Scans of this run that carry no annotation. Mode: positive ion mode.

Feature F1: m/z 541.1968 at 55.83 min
strong (>30%): 293.0905 275.0797 248.0694 259.0598
medium (5-30%): 193.0853 151.0384 209.0696 266.0798 169.0754 193.0490 367.1166 247.0853 467.1221 191.0697 175.0741 217.0488 119.0856 162.8365 253.0598 182.0596 220.0751 77.9595 68.9366 108.8456
weak (<5%): 53.0054

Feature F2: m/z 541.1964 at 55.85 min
strong (>30%): 293.0911 248.0699 275.0799 259.0587 193.0852
medium (5-30%): 247.0861 193.0490 209.0696 169.0755 467.1228 367.1161 266.0798 151.0382 223.1225 182.0592 217.0481 253.0593 191.0697 175.0742 180.0796 251.0812 421.0853 374.9234 497.4789 91.8773

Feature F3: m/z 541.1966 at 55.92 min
strong (>30%): 293.0914 275.0806 248.0695 259.0585
medium (5-30%): 193.0490 193.0851 266.0794 169.0750 247.0849 467.1223 209.0703 253.0569 367.1154 217.0485 381.0405 437.2256 267.8934 402.3049 177.1775 180.0810 323.0243

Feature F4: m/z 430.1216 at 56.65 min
strong (>30%): 412.1103 430.1218
medium (5-30%): 386.0914 368.1203 394.0990
weak (<5%): 240.9456 233.2102 73.9989

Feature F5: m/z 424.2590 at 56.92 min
strong (>30%): 424.2639
medium (5-30%): 392.2329 206.1893 315.1667 325.8053 291.1530
weak (<5%): 95.9939 341.8355 134.0107 58.0504 90.0902 64.9955

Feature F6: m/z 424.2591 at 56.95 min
strong (>30%): 392.2323 211.1420

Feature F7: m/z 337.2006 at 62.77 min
strong (>30%): 295.1890
medium (5-30%): 57.0707 239.1272 80.9472

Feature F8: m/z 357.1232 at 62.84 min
strong (>30%): 357.1222
medium (5-30%): 289.0954 325.1879 340.1407
weak (<5%): 139.9735

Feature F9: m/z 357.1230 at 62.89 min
strong (>30%): 357.1220
medium (5-30%): 289.0951 91.8839 325.1887 329.1250 315.1117
weak (<5%): 264.2050 185.0062

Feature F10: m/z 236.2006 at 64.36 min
strong (>30%): 236.1999 218.0889
medium (5-30%): 190.0934 120.0802
weak (<5%): 128.1269 91.8831 92.9919 74.9017 60.9659 60.0224

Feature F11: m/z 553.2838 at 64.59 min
strong (>30%): 205.0423 424.2409 262.1613
medium (5-30%): 553.2828

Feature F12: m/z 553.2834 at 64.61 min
strong (>30%): 205.0423 424.2400 262.1614
medium (5-30%): 553.2823

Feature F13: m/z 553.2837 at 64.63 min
strong (>30%): 205.0423 424.2403 262.1612
medium (5-30%): 553.2822

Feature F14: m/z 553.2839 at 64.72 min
strong (>30%): 205.0422 424.2403 262.1613
medium (5-30%): 553.2825
weak (<5%): 130.0494

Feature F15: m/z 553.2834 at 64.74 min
strong (>30%): 205.0422 424.2400 262.1613
medium (5-30%): 553.2823

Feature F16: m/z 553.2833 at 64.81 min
strong (>30%): 205.0423 424.2401 262.1613
medium (5-30%): 553.2824

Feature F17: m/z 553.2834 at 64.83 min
strong (>30%): 205.0423 424.2403 262.1613
medium (5-30%): 553.2823

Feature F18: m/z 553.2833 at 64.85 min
strong (>30%): 205.0422 424.2402 262.1612
medium (5-30%): 553.2821

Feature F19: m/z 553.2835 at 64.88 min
strong (>30%): 205.0423 424.2402 262.1613
medium (5-30%): 553.2825

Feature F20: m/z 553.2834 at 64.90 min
strong (>30%): 205.0422 424.2401 262.1613
medium (5-30%): 553.2831

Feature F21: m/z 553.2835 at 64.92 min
strong (>30%): 205.0423 424.2401 262.1613
medium (5-30%): 553.2823

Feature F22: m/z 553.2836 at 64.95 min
strong (>30%): 205.0422 424.2401 262.1614
medium (5-30%): 553.2803

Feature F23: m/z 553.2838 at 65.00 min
strong (>30%): 205.0421 262.1613 424.2379
medium (5-30%): 553.2841 269.8489 346.7693

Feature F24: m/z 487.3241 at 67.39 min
strong (>30%): 487.3232
medium (5-30%): 472.5353 472.4662 472.3846 345.3610 152.8997 472.3169 103.1399

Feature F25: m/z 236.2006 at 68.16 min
strong (>30%): 236.1999 218.0886
medium (5-30%): 190.0941 116.0913
weak (<5%): 144.9760 129.0659 120.0818 169.1351

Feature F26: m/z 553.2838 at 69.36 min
strong (>30%): 424.2405 553.2823
medium (5-30%): 391.2601 422.2268
weak (<5%): 435.3741 401.6808

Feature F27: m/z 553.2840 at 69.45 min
strong (>30%): 424.2403 553.2822
medium (5-30%): 391.2597

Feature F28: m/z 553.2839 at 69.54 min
strong (>30%): 424.2404 553.2832
medium (5-30%): 391.2606 422.2237

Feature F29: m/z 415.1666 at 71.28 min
strong (>30%): 351.1238 119.0854
medium (5-30%): 335.0918 321.1162 142.1151 161.8129 279.8101 88.0691 94.0462 88.9952

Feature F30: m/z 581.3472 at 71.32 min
strong (>30%): 581.3464
medium (5-30%): 392.2681 464.2889 520.3165 434.2788
weak (<5%): 505.3004 98.8629 555.9178 521.3262 533.3306 114.0050 97.0658 169.0270

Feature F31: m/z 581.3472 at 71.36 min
strong (>30%): 581.3464
medium (5-30%): 392.2687 464.2886 520.3171 434.2802
weak (<5%): 533.3262 521.3279 464.3475 172.0738 81.9566 250.9810 135.9254 51.0506 51.0298

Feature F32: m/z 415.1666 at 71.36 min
strong (>30%): 351.1238 119.0853
medium (5-30%): 335.0923 321.1119 319.0649 307.1356 78.0560
weak (<5%): 82.0650

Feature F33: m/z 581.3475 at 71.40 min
strong (>30%): 581.3466
medium (5-30%): 392.2676 464.2899 520.3182 434.2768
weak (<5%): 533.3214 521.3265 505.2937 182.1989 77.8730 331.0204 104.9573

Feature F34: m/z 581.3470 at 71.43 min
strong (>30%): 581.3463
medium (5-30%): 392.2677 464.2899 520.3157 434.2808
weak (<5%): 533.3256 521.3237 505.2943 172.0740 380.1483 461.7734 265.8625 167.8970 173.1707 143.9264 121.9226 270.9084

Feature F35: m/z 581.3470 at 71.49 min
strong (>30%): 581.3461 392.2676
medium (5-30%): 464.2905 520.3173 434.2792
weak (<5%): 521.3247 533.3309 572.4412 245.7519 151.1320 312.7734 85.9411 225.1515 235.8165

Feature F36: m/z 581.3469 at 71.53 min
strong (>30%): 581.3463
medium (5-30%): 392.2679 464.2888 520.3186 434.2783
weak (<5%): 521.3206 533.3287 505.2885 172.0754 316.7161 105.9984 87.9150 54.9049

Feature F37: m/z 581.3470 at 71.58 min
strong (>30%): 581.3460
medium (5-30%): 392.2676 464.2895 520.3189 434.2801
weak (<5%): 533.3264 505.2965 521.3264 172.0751 264.7801 351.3472 95.0801

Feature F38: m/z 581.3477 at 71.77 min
strong (>30%): 581.3463
medium (5-30%): 392.2685 464.2889 520.3189 434.2794
weak (<5%): 533.3273 505.2981 521.3236 394.0878 311.6693 239.1876 367.9571 196.0009

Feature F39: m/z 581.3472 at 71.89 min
strong (>30%): 581.3463
medium (5-30%): 392.2684 464.2893 520.3181 533.3242 434.2766
weak (<5%): 521.3267 505.2936 435.1141 283.1450 157.9753 295.2899 242.0839 564.7649 58.0509 59.0350

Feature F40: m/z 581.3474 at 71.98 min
strong (>30%): 581.3462
medium (5-30%): 392.2674 464.2899 520.3177
weak (<5%): 521.3232 533.3273 381.1529 237.2531 434.2749 227.0176 62.9656

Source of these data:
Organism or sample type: Streptomyces coelicolor
Acquired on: Diones UltiMate 3000
Preparation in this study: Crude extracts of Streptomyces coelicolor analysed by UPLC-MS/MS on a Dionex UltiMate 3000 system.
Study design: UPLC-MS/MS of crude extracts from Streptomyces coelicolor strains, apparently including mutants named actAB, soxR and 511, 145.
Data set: Streptomyces data August 2019
Keywords: Streptomyces
MassIVE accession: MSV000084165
